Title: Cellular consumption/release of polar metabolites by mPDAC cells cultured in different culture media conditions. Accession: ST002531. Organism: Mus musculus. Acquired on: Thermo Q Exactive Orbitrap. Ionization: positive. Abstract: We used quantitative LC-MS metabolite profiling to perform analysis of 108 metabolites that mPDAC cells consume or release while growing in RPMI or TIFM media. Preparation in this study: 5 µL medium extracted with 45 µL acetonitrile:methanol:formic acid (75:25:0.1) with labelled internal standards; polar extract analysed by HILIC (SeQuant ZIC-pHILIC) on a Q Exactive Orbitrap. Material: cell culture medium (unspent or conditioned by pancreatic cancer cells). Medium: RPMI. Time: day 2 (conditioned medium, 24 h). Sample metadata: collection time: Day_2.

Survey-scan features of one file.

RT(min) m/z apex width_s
5.19 184.097 1.4e5 14
5.19 117.075 1.2e5 12
5.19 117.069 1.0e5 10
5.19 218.139 8.6e4 42
5.19 209.154 8.1e4 18
5.19 570.458 7.9e4 22
5.19 292.119 7.4e4 19
5.19 242.114 7.1e4 18
5.19 238.200 6.2e4 23
5.19 255.145 5.7e4 17
5.19 146.093 5.2e4 40
5.19 350.415 4.9e4 22
5.19 237.124 4.5e4 60
5.21 228.173 3.8e5 20
5.21 166.090 2.7e5 12
5.21 117.092 1.2e5 13
5.21 117.093 1.2e5 12
5.21 444.218 5.3e4 11
5.21 385.326 5.2e4 22
5.21 344.229 5.0e4 79
5.21 272.259 4.8e4 80
5.21 318.301 4.5e4 7
5.21 116.011 4.4e4 11
5.23 361.174 2.9e5 12
5.23 177.069 1.6e5 22
5.23 531.291 8.8e4 13
5.23 553.892 5.8e4 6
5.23 130.061 5.8e4 53
5.23 140.119 5.6e4 29
5.25 137.046 9.3e4 23
5.25 151.087 5.3e4 37
5.27 212.104 1.4e5 6
5.27 350.122 1.2e5 22
5.27 215.139 9.6e4 34
5.27 117.067 7.5e4 30
5.27 117.103 7.3e4 10
5.27 135.123 6.7e4 12
5.27 496.422 5.5e4 12
5.27 208.109 5.2e4 36
5.29 237.087 3.8e5 14
